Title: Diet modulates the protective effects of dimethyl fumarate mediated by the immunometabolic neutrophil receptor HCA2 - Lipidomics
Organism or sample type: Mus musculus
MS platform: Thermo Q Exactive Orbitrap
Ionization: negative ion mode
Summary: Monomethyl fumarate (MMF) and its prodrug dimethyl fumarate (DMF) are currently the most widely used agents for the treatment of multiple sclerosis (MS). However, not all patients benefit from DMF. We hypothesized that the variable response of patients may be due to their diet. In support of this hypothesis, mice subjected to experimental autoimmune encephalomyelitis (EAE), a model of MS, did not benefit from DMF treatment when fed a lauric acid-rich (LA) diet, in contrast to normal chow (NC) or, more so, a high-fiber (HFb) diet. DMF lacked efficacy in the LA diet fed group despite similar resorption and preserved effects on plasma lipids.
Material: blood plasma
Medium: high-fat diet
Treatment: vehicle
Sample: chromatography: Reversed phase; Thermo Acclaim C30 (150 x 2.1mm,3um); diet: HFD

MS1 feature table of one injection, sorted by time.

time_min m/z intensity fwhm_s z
16.27 695.5975 1.1e5 11 1
16.27 668.5786 1.1e5 9 -
16.27 824.5824 1.0e5 11 1
16.27 1010.6780 9.8e4 9 1
16.27 892.6948 7.0e4 9 -
16.27 996.8248 5.9e4 31 -
16.27 892.5688 5.5e4 11 1
16.27 1056.7436 5.4e4 11 1
16.27 778.5802 5.3e4 18 1
16.27 996.7475 4.7e4 18 -
16.27 1028.5471 4.2e4 11 -
16.27 926.6167 4.1e4 9 -
16.27 616.9305 3.7e4 32 -
16.27 1078.6679 3.6e4 9 -
16.27 918.7295 3.4e4 7 -
16.30 832.6217 2.1e5 17 -
16.30 602.9152 1.6e5 88 1
16.30 894.6631 8.8e4 29 1
16.33 1510.9425 7.1e4 14 1
16.33 728.8619 3.6e4 27 -
16.35 578.8710 9.4e4 67 -
16.35 990.6823 6.5e4 22 1
16.35 311.2024 3.9e4 34 -
16.35 1126.6579 3.5e4 19 1
16.38 922.6952 3.3e5 22 1
16.38 784.6267 2.0e5 13 1
16.38 646.8586 8.0e4 39 -
16.38 852.6153 4.3e4 13 -
16.38 1058.6697 3.9e4 22 1
16.41 820.6491 1.4e5 22 1
16.41 714.8458 7.5e4 67 -
16.41 782.8356 5.6e4 35 -
16.41 997.7518 3.4e4 14 -
16.44 874.5991 2.1e5 12 1
16.44 1018.7458 1.5e5 10 1
16.44 682.6391 1.4e5 10 1
16.44 942.5870 1.2e5 12 1
16.44 1010.5743 9.9e4 12 1
16.44 728.6450 8.6e4 10 -
16.44 1078.5625 7.9e4 12 1
16.44 510.8824 7.3e4 82 -
16.44 1146.5493 6.1e4 12 1
16.44 1282.5243 4.5e4 9 -
16.44 848.6652 4.4e4 15 -
16.44 1214.5359 4.2e4 10 1
16.47 732.5947 3.3e5 13 1
16.47 800.5831 7.3e4 13 1
16.47 970.6176 7.3e4 11 -
16.47 972.7398 7.3e4 10 1
16.47 1038.6040 7.0e4 11 -
16.47 678.6428 6.6e4 13 1
16.47 1086.7322 5.9e4 10 -
16.47 868.5706 4.9e4 10 -
16.47 497.1397 4.3e4 82 -
16.47 564.9383 4.1e4 77 -
16.47 936.5588 3.5e4 10 -
16.47 1055.7367 3.4e4 10 -
16.51 834.6416 5.9e5 13 1
16.51 736.6483 3.3e5 11 1
16.51 656.8876 2.8e5 72 -
16.51 808.5217 2.6e5 11 1
16.51 885.7098 1.9e5 16 -
16.51 902.6295 1.5e5 13 1
16.51 706.6379 1.5e5 11 1
16.51 792.8636 1.5e5 35 -
16.51 791.5388 1.5e5 11 1
16.51 940.8000 1.5e5 11 1
16.51 774.5288 1.4e5 11 1
16.51 774.5602 1.2e5 11 1
16.51 806.8788 1.0e5 34 -
16.51 781.5102 9.6e4 11 -
16.51 812.5156 8.0e4 11 -
16.51 728.5404 6.3e4 9 -
16.51 1106.5924 5.5e4 11 -
16.51 769.6483 4.8e4 11 -
16.51 632.9270 4.5e4 34 -
16.51 850.8224 4.5e4 29 -
16.51 537.9017 4.2e4 79 -
16.51 1242.5661 4.1e4 9 -
16.51 592.8870 4.0e4 35 -
16.51 654.6071 3.4e4 11 -
16.55 826.6797 6.6e5 13 1
16.55 872.6799 4.8e5 28 1
16.55 588.8994 3.8e5 87 1
16.55 826.5971 3.7e5 13 1
16.55 894.5850 1.7e5 10 1
16.55 900.6704 1.6e5 18 1
16.55 940.6718 1.4e5 13 -
16.55 962.5722 1.4e5 11 1
16.55 738.8910 1.1e5 40 -
16.55 1030.5606 1.1e5 11 1
16.55 1163.7536 1.1e5 18 1
16.55 860.8514 1.1e5 31 -
16.55 729.5458 8.7e4 18 1
16.55 1098.5480 8.1e4 11 -
16.55 1166.5355 7.0e4 7 -
16.55 874.8672 6.0e4 32 -
16.55 942.8534 5.2e4 31 -
16.55 384.9361 5.1e4 82 -
16.55 1234.5227 4.7e4 10 -
16.55 953.6982 4.6e4 11 -
16.55 1008.6607 4.6e4 11 -
16.55 1302.5054 4.1e4 10 -
16.55 700.9132 3.8e4 65 -
16.55 1010.8429 3.7e4 28 -
16.55 716.8437 3.5e4 31 -
16.59 848.7004 9.9e4 13 -
16.59 928.8389 6.2e4 32 -
16.59 673.8778 4.0e4 32 -
16.59 725.8796 3.6e4 29 -
16.59 633.1149 3.4e4 67 -
16.64 896.6769 5.9e5 22 1
16.64 688.6024 4.3e5 14 -
16.64 715.6219 2.5e5 14 -
16.64 690.5997 1.3e5 12 -
16.64 964.6625 1.3e5 20 1
16.64 1213.7659 8.1e4 17 1
16.64 1032.6515 6.3e4 13 -
16.69 782.6082 3.2e5 12 1
16.69 876.6109 2.6e5 15 1
16.69 734.5916 2.4e5 15 -
16.69 782.5043 2.2e5 12 1
16.69 944.5963 1.4e5 12 -
16.69 780.5875 1.3e5 15 -
16.69 742.6591 1.2e5 12 -
16.69 1012.5860 9.5e4 12 -
16.69 914.6863 9.5e4 17 1
16.69 686.4257 7.7e4 28 -
16.69 832.6058 5.5e4 17 -
16.69 1031.7318 5.3e4 11 1
16.74 710.6312 7.2e5 12 1
16.74 849.6635 7.0e5 23 1
16.74 1946.3280 6.0e5 14 1
16.74 2014.3165 5.6e5 11 1
16.74 941.6966 5.4e5 16 1
16.74 914.7815 5.0e5 12 1
16.74 765.5213 4.9e5 12 1
16.74 874.7106 3.4e5 12 -
16.74 1009.6818 3.3e5 16 1
16.74 1145.6577 3.2e5 18 1
16.74 903.7199 2.7e5 18 1
16.74 1080.6416 2.5e5 16 1
16.74 1281.6314 2.5e5 21 1
16.74 1005.6225 2.4e5 14 -
16.74 944.6698 2.3e5 16 -
16.74 1257.5875 2.2e5 21 1
16.74 1417.6078 2.2e5 21 1
16.74 1349.6201 2.1e5 23 1
16.74 680.6187 1.9e5 12 -
16.74 1012.6562 1.8e5 18 1
16.74 862.6566 1.8e5 22 1
16.74 1284.6022 1.8e5 18 1
16.74 2762.0095 1.7e5 11 -
16.74 1073.6076 1.6e5 14 1
16.74 748.5417 1.6e5 12 -
16.74 1057.6337 1.5e5 13 1
16.74 1141.5961 1.5e5 14 -
16.74 2626.0289 1.5e5 11 -
16.74 750.5393 1.4e5 12 -
16.74 1125.6241 1.3e5 16 -
16.74 989.6477 1.2e5 18 -
16.74 2005.2859 1.2e5 11 1
16.74 1801.3300 1.2e5 11 -
16.74 1027.6040 1.1e5 15 -
16.74 1107.6797 1.1e5 16 1
16.74 1893.3551 1.1e5 13 -
16.74 1039.6920 1.1e5 18 -
16.74 1960.3400 1.0e5 11 -
16.74 1868.3108 1.0e5 11 1
16.74 1022.7600 1.0e5 17 -
16.74 867.6582 9.8e4 13 -
16.74 2032.3030 9.8e4 11 -
16.74 2072.2707 9.5e4 13 -
16.74 1936.2993 8.5e4 13 1
16.74 2828.9939 7.6e4 13 1
16.74 2144.2680 7.4e4 13 -
16.74 724.6466 6.2e4 15 -
16.74 495.4786 5.6e4 37 -
16.74 1345.5577 5.1e4 20 -
16.79 1335.6022 7.3e5 21 1
16.79 917.6503 4.5e5 16 1
16.79 2082.3025 3.9e5 16 1
16.79 1077.6707 3.9e5 16 1
16.79 1053.6260 3.7e5 18 1
16.79 985.6385 3.6e5 16 1
16.79 876.6805 3.3e5 18 1
16.79 1213.6463 3.3e5 18 1
16.79 1121.6122 3.0e5 18 1
16.79 2150.2868 2.8e5 16 1
16.79 1189.6003 2.4e5 18 1
16.79 1148.6266 2.2e5 18 1
16.79 2218.2759 1.8e5 13 1
16.79 1607.5554 1.6e5 30 1
16.79 1461.5486 1.3e5 23 1
16.79 2233.2882 1.2e5 13 -
16.79 2286.2616 1.1e5 13 1
16.79 2096.3211 1.0e5 13 1
16.79 708.6511 9.5e4 18 -
16.79 971.7066 9.4e4 15 -
16.79 1311.6423 9.4e4 18 -
16.79 1488.5658 9.4e4 21 1
16.79 2028.3231 9.1e4 11 1
16.79 1175.6675 9.1e4 18 1
16.79 1243.6521 8.8e4 18 -
16.79 800.6144 8.6e4 11 -
16.79 2074.2740 8.0e4 13 -
16.79 1529.5356 7.9e4 23 1
16.79 1277.5708 7.7e4 16 1
16.79 2164.3005 7.4e4 13 1
16.79 658.3929 7.1e4 21 -
16.79 1475.5650 6.9e4 16 -
16.79 948.7080 6.2e4 33 1
16.79 1397.5720 5.2e4 22 -
16.79 1311.8316 5.1e4 18 -
16.84 1403.5905 5.0e5 23 1
16.84 1471.5784 3.9e5 23 1
16.84 1189.7663 2.8e5 21 1
16.84 888.6702 2.5e5 23 1
16.84 1325.5753 1.7e5 21 1
16.84 1485.5944 1.6e5 23 1
16.84 778.5787 1.6e5 9 1
16.84 1216.6178 1.6e5 18 1
16.84 771.6410 1.3e5 12 -
16.84 1008.7404 1.2e5 23 1
16.84 1553.5831 1.2e5 23 1
16.84 1393.5633 1.1e5 28 1
16.84 728.6417 1.1e5 9 -
16.84 1352.5923 1.0e5 21 1
16.84 1261.5945 9.3e4 21 -
16.84 1211.7481 8.7e4 26 1
16.84 1621.5675 8.7e4 26 1
16.84 1597.5221 6.9e4 28 -
16.84 1407.5773 6.6e4 28 -
16.84 1379.6259 6.0e4 25 -
16.84 1465.5551 5.9e4 20 -
16.84 1689.5543 5.5e4 23 1
16.84 1243.8435 4.0e4 13 -
16.87 1539.5671 2.3e5 25 1
16.87 682.6367 2.1e5 9 1
16.87 2011.3111 1.3e5 9 1
16.87 1943.3245 1.3e5 9 1
16.87 996.7451 1.1e5 9 1
16.87 1420.5789 9.1e4 21 1
16.87 1675.5442 8.4e4 28 1
16.87 2079.2959 7.5e4 12 1
16.87 2147.2806 5.7e4 12 -
16.87 1543.5497 4.6e4 16 -
16.87 956.6586 4.4e4 13 -
16.87 734.4995 3.7e4 71 -
16.91 992.6653 7.0e5 11 1
16.91 784.6239 5.6e5 13 1
16.91 1104.8675 3.3e5 9 1
16.91 870.7045 3.1e5 11 1
16.91 1060.6513 2.4e5 11 1
16.91 1671.3806 2.1e5 9 1
16.91 1739.3669 1.9e5 9 1
16.91 1807.3528 1.7e5 9 1
16.91 1875.3405 1.7e5 9 1
16.91 938.6306 1.7e5 9 1
16.91 974.5879 1.4e5 9 1
16.91 972.5895 1.4e5 9 -
16.91 933.7150 1.1e5 9 -
16.91 1128.6406 1.1e5 9 1
16.91 914.6484 1.1e5 9 -
16.91 1196.6306 8.1e4 11 1
16.91 1034.7576 5.7e4 11 -
16.91 916.6494 5.6e4 9 -
16.91 879.6758 5.4e4 9 -
16.91 888.7154 5.3e4 11 1
16.91 982.6369 4.9e4 11 -
16.94 852.6135 1.1e5 11 1
16.94 970.6680 1.0e5 9 -
16.94 920.6014 6.4e4 9 -
16.94 1743.5269 5.1e4 16 1
16.94 1624.5422 4.5e4 9 -
16.98 694.6368 5.5e5 11 1
16.98 709.6122 4.3e5 11 1
16.98 682.5932 4.3e5 11 -
16.98 648.6315 3.6e5 11 1
16.98 984.7439 1.6e5 17 -
16.98 1171.7837 1.0e5 12 1
16.98 736.6493 8.3e4 8 -
16.98 1058.7590 7.4e4 12 1
16.98 760.6089 4.6e4 8 -
16.98 807.6055 4.2e4 10 -
16.98 870.6610 3.6e4 8 -
17.02 938.6902 6.5e5 18 1
17.02 1006.6780 1.5e5 18 1
17.02 684.6102 9.8e4 8 -
17.02 1074.6664 8.2e4 16 1
17.02 1142.6548 7.8e4 18 1
17.02 808.5218 4.8e4 10 -
17.02 1210.6418 4.7e4 16 1
17.06 976.7394 8.3e4 9 1
17.06 1346.6144 3.4e4 11 -
17.08 780.5953 1.8e5 9 1
17.08 998.7629 1.1e5 9 1
17.08 738.6659 9.6e4 11 1
17.08 1147.7845 8.3e4 13 1
17.08 1066.7509 6.2e4 9 1
17.08 850.6339 3.4e4 9 -
17.11 692.6590 8.6e4 11 1
17.11 911.6444 4.0e4 9 1
17.13 834.6434 6.8e4 14 1
17.13 1002.7574 4.8e4 16 1
17.13 784.5232 4.0e4 9 -
17.17 622.6175 6.5e5 11 1
17.17 685.6142 3.2e5 11 1
17.17 658.5950 2.9e5 11 1
17.17 706.6399 1.4e5 9 1
17.17 723.6301 4.7e4 9 1
17.17 696.6110 4.5e4 9 -
17.17 811.6462 4.1e4 16 -
17.17 736.6119 3.9e4 8 -
17.17 786.5208 3.8e4 8 -
17.20 660.6335 8.3e4 9 1
17.20 772.6260 3.6e4 16 -
17.20 844.6473 3.5e4 19 -
17.26 952.7427 5.2e4 13 1
17.26 1034.7606 4.3e4 19 -
17.29 914.6899 8.0e5 17 1
17.29 555.4800 1.9e5 10 1
17.29 982.6779 1.7e5 17 1
17.29 1050.6655 9.8e4 17 1
17.29 1118.6532 7.3e4 16 1
17.29 756.5943 6.9e4 10 1
17.29 863.7165 5.7e4 14 -
17.29 854.6667 4.0e4 12 1
17.29 1322.6118 3.8e4 19 -
17.29 974.7636 3.4e4 9 -
17.32 729.6388 7.1e5 10 1
17.32 984.7462 4.1e5 12 1
17.32 780.6360 1.8e5 10 1
17.32 756.6751 1.6e5 10 1
17.32 826.6276 9.7e4 10 1
17.32 828.5460 9.3e4 10 1
17.32 858.7107 8.6e4 10 -
17.32 1052.7327 8.5e4 12 1
17.32 726.6629 7.3e4 12 1
17.32 1186.6411 6.1e4 17 1
17.32 1254.6259 5.7e4 17 1
17.32 794.5552 4.5e4 10 -
17.32 1120.7215 4.1e4 10 1
17.32 812.7017 3.7e4 10 -
17.32 1061.7798 3.6e4 12 -
17.32 796.5828 3.6e4 7 -
17.32 1390.6013 3.5e4 19 1
17.34 677.5535 4.1e5 10 1
17.34 960.8292 8.0e4 8 1
17.34 789.6755 4.8e4 8 -
17.34 822.6410 4.7e4 10 -
17.34 1188.7074 4.6e4 8 1
17.34 894.6625 4.3e4 15 -
17.34 765.5615 3.9e4 10 -
17.34 1024.8500 3.5e4 11 -
17.34 950.7265 3.5e4 15 1
17.34 1146.7374 3.4e4 15 1
17.38 1010.7622 2.5e5 13 1
17.38 798.5191 1.7e5 10 1
17.38 724.6491 1.6e5 11 1
17.38 794.5982 1.3e5 11 1
17.38 796.5219 1.3e5 11 1
17.38 748.6092 1.2e5 10 1
17.38 762.5291 8.4e4 11 1
17.38 928.7991 7.3e4 10 1
17.38 762.5604 6.9e4 10 1
17.38 857.6793 6.8e4 52 -
17.38 978.7593 4.6e4 19 1
17.38 714.5437 4.4e4 10 -
17.38 716.5415 4.2e4 10 -
17.38 1197.8005 4.1e4 10 -
17.38 986.8004 3.8e4 27 -
17.40 779.5395 6.8e4 8 1
17.40 664.6279 5.4e4 17 1
17.40 769.5109 4.0e4 8 -
17.40 710.6345 4.0e4 19 -
17.40 757.6491 3.4e4 10 -
17.43 1078.7453 5.0e4 15 1
17.43 1084.7735 3.8e4 20 1
17.46 873.7118 7.0e5 18 1
17.46 942.7035 1.0e5 18 1
17.46 1028.7756 5.5e4 11 1
17.46 902.7345 4.2e4 10 1
17.46 696.6535 4.1e4 16 -
17.48 813.6890 7.9e4 14 1
17.51 836.6588 6.7e4 10 1
17.51 1037.7816 5.2e4 39 -
17.51 964.7073 3.9e4 14 1
17.54 870.7094 3.1e5 11 1
17.54 824.7035 1.1e5 11 1
17.54 887.6965 4.1e4 11 -
17.57 1191.7881 1.0e5 22 1
17.57 784.6270 5.6e4 18 1
17.61 1028.7361 1.6e5 10 1
17.61 812.6600 8.9e4 11 1
17.61 1096.7231 8.7e4 10 1
17.61 1164.7107 7.5e4 12 1
17.61 1232.6973 5.5e4 10 1
17.61 1300.6843 4.8e4 10 1
17.61 1009.7541 4.3e4 14 -
